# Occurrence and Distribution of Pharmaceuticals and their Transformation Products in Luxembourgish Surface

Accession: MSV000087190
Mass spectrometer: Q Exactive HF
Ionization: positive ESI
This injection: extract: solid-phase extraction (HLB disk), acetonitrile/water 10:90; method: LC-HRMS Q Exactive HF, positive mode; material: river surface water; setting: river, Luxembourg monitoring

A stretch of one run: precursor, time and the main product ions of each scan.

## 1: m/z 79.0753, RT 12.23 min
(61.0108,35), (62.0186,8), (62.9900,3), (63.9978,100)

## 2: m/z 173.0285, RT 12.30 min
(83.0491,3), (101.0597,5), (111.0440,13), (116.9662,4), (129.0546,6), (130.9818,5), (144.9975,7), (155.0702,16), (156.9974,5), (159.0131,100), (173.0289,12)

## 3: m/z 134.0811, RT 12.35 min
(56.0497,9), (57.0336,11), (62.9334,2), (68.0497,3), (79.0542,6), (86.0601,16), (104.0707,14), (106.0653,6), (106.0733,2), (116.0706,24), (134.0809,100)

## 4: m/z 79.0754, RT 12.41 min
(61.0108,36), (62.0186,9), (62.9900,3), (63.9978,100)

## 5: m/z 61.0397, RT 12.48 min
(61.0108,3), (61.0398,97), (61.0416,13), (61.0479,78), (61.0649,100), (61.0843,54)

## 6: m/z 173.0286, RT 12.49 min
(55.0544,2), (83.0491,3), (101.0597,7), (111.0440,14), (116.9662,4), (129.0545,7), (130.9818,6), (144.9975,6), (155.0702,18), (156.9975,4), (159.0131,100), (173.0288,13)

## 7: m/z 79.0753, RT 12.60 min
(61.0108,36), (62.0186,7), (62.9900,3), (63.9978,100)

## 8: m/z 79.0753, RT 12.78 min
(61.0107,35), (62.0185,8), (62.9899,3), (63.9978,100)

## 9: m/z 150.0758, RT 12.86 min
(56.0496,12), (57.0336,8), (68.0495,4), (69.0334,4), (82.0650,6), (86.0600,30), (91.0542,5), (104.0705,50), (105.0698,4), (108.0807,5), (122.0601,3), (122.0680,4), (122.0811,25), (122.0963,4), (132.0654,100), (135.0426,13)

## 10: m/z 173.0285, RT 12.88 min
(55.0544,2), (83.0490,3), (95.0856,2), (101.0597,6), (111.0439,17), (116.9660,4), (129.0545,8), (130.9816,6), (144.9973,6), (145.1011,2), (155.0701,18), (156.9974,4), (159.0130,100), (173.0288,17)

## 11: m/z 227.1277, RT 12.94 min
(61.0107,4), (89.0597,12), (90.9767,4), (91.0543,1), (93.0699,7), (95.0492,2), (107.0854,1), (109.0650,1), (121.0648,37), (121.1011,1), (139.0754,1), (147.0802,2), (149.0961,2), (149.1323,2), (163.1117,1), (165.0910,6), (167.0703,3), (167.1067,2), (181.1221,2), (191.1069,2), (209.1172,2), (227.1253,100)

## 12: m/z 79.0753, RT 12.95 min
(61.0108,36), (62.0186,9), (62.9900,4), (63.9978,100)

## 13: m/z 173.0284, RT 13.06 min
(55.0543,3), (83.0491,4), (101.0597,8), (111.0440,18), (116.9660,4), (129.0545,9), (130.9817,6), (131.0855,2), (144.9974,7), (145.1012,3), (155.0701,22), (156.9973,4), (159.0130,100), (173.0288,16)

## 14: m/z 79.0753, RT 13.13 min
(61.0108,36), (62.0186,8), (62.9900,3), (63.9978,100)

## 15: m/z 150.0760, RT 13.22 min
(56.0496,13), (57.0336,12), (68.0495,3), (84.0443,3), (84.9597,3), (86.0600,21), (91.0542,4), (104.0706,49), (105.0335,4), (105.0700,9), (114.0550,2), (122.0600,3), (122.0811,33), (132.0655,100), (132.0887,2), (150.0763,20)

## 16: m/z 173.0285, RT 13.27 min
(55.0544,2), (83.0491,5), (101.0596,9), (103.0323,2), (111.0440,19), (116.9661,5), (129.0545,10), (130.9816,6), (131.0854,2), (144.9974,7), (145.0645,2), (145.1013,4), (155.0701,23), (156.9971,4), (159.0130,100), (173.0288,16)

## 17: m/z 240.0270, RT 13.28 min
(71.0729,1), (72.0806,1), (103.0753,1), (131.0729,1), (141.0279,2), (168.0389,3), (169.0226,1), (169.0466,3), (180.1019,1), (186.0492,1), (195.0917,1), (222.0857,1), (222.1202,1), (240.0274,100)

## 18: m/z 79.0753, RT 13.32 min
(61.0107,36), (62.0185,8), (62.9900,4), (63.9978,100)

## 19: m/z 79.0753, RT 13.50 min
(61.0108,34), (62.0186,8), (62.9900,3), (63.9978,100)

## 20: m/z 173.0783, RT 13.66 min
(55.0544,2), (83.0491,4), (95.0854,2), (101.0597,6), (111.0440,13), (116.9659,3), (129.0545,7), (130.9818,4), (131.0854,3), (144.9973,4), (145.1012,4), (155.0701,17), (156.9976,2), (159.0130,58), (173.0787,100)

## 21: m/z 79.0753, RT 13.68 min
(61.0108,35), (62.0186,8), (62.9900,4), (63.9978,100)

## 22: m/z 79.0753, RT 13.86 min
(61.0108,35), (62.0186,9), (62.9900,4), (63.9978,100)

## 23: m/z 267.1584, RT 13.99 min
(99.0441,24), (109.0647,14), (121.1010,17), (123.0803,12), (161.1325,19), (165.0909,13), (167.0851,12), (171.1166,22), (173.0960,16), (179.1066,14), (185.1320,22), (189.1273,29), (191.1063,24), (203.1429,36), (207.1006,15), (207.1378,20), (209.1171,18), (213.1274,12), (221.1536,31), (231.1376,49), (249.1481,54), (267.1568,100)

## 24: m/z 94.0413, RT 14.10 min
(53.0388,2), (65.0387,1), (66.0465,16), (92.0576,2), (94.0414,100)

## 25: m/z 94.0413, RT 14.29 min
(53.0389,2), (65.0386,2), (66.0464,15), (92.0577,2), (94.0413,100)

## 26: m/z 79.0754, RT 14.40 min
(61.0108,34), (62.0186,8), (62.9900,4), (63.9979,100)

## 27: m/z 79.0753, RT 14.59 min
(61.0108,34), (62.0186,8), (62.9900,3), (63.9978,100)

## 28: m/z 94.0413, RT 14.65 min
(53.0387,2), (65.0386,2), (66.0465,15), (92.0575,3), (94.0413,100)

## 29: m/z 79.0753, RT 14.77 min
(61.0108,36), (62.0186,8), (62.9900,4), (63.9978,100)

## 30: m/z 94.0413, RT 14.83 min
(53.0389,2), (65.0386,2), (66.0465,14), (92.0576,3), (94.0413,100)

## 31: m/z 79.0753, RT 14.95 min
(61.0108,34), (62.0186,8), (62.9900,3), (63.9978,100)

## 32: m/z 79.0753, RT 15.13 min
(61.0107,34), (62.0186,7), (62.9900,4), (63.9978,100)

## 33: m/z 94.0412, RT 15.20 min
(65.0387,1), (66.0464,13), (76.0054,1), (92.0576,2), (94.0413,100)

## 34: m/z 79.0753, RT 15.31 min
(61.0108,37), (62.0186,8), (62.9900,3), (63.9978,100)

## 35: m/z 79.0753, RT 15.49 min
(61.0108,36), (62.0186,8), (62.9900,4), (63.9978,100)

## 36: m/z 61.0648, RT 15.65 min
(61.0108,1), (61.0398,54), (61.0478,23), (61.0649,100), (61.0842,13)

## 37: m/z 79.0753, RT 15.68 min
(61.0108,35), (62.0185,8), (62.9900,3), (63.9978,100)

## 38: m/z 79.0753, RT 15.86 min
(61.0108,36), (62.0186,7), (62.9900,4), (63.9978,100)

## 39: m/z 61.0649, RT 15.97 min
(61.0107,1), (61.0398,42), (61.0479,17), (61.0649,100)

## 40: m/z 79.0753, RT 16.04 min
(61.0107,37), (62.0186,8), (62.9900,3), (63.9978,100)

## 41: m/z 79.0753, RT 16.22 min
(61.0108,36), (62.0186,7), (62.9901,3), (63.9978,100)

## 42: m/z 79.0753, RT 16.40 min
(61.0108,34), (62.0186,8), (62.9900,2), (63.9978,100)

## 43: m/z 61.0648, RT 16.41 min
(61.0398,41), (61.0479,14), (61.0649,100)

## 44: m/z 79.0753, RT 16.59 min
(61.0107,35), (62.0186,8), (62.9900,4), (63.9978,100)

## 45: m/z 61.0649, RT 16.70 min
(61.0107,1), (61.0398,35), (61.0649,100)

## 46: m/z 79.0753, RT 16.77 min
(61.0108,35), (62.0186,9), (62.9899,3), (63.9978,100)

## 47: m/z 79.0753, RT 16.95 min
(61.0108,35), (62.0186,9), (62.9899,4), (63.9978,100)

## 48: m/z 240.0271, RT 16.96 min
(125.0152,100), (128.0705,3), (180.1746,2), (240.0274,44)

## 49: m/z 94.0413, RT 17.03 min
(53.0388,2), (65.0386,2), (66.0464,17), (92.0577,2), (94.0413,100)

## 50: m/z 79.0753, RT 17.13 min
(61.0108,32), (62.0186,8), (62.9901,3), (63.9978,100)

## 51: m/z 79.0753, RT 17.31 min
(61.0108,31), (62.0186,7), (62.9900,3), (63.9978,100)

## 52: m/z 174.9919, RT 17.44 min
(98.9841,100), (105.0698,2), (116.9947,2), (119.0854,5), (133.1010,4), (147.1168,3)

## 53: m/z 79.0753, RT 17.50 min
(61.0108,32), (62.0186,8), (62.9900,4), (63.9978,100)

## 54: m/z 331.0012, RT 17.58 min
(95.0857,3), (98.9842,100), (100.9883,2), (107.0855,2), (109.1011,2), (116.9947,3), (147.1169,2), (174.9923,4), (176.9892,9), (267.1739,4), (271.1695,4), (285.1844,6), (295.1693,2), (299.1655,2), (313.1789,7), (313.2154,5), (317.1760,2)

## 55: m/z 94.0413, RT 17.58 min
(53.0388,3), (60.0651,1), (66.0465,14), (92.0576,2), (94.0414,100)

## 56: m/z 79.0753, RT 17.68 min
(61.0108,33), (62.0186,7), (62.9900,4), (63.9978,100)

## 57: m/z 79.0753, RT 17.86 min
(61.0108,35), (62.0186,8), (62.9900,4), (63.9978,100)

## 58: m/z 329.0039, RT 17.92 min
(95.0857,4), (98.9841,100), (107.0855,3), (109.1013,3), (121.1013,3), (123.1171,3), (142.9389,3), (147.1174,2), (161.0965,2), (171.1167,2), (174.9919,8), (176.9893,5), (265.1588,3), (269.1544,3), (269.1895,3), (283.1691,5), (283.2056,4), (293.1525,2), (311.1263,3), (311.1631,10), (311.2006,11), (311.2344,3)

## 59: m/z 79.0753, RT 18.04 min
(61.0108,33), (62.0186,7), (62.9900,3), (63.9978,100)

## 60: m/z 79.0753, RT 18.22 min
(61.0108,34), (62.0186,8), (62.9900,3), (63.9978,100)

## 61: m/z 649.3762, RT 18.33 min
(311.1256,2), (505.3343,16), (577.3552,100), (649.3665,86)

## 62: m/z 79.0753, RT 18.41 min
(61.0108,32), (62.0186,6), (62.9900,3), (63.9978,100)

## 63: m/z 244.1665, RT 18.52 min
(69.0699,1), (89.0596,1), (121.0644,2), (188.1155,2), (214.1661,2), (216.1378,5), (226.1260,2), (226.1669,3), (227.0822,1), (241.2631,1), (244.1666,100)
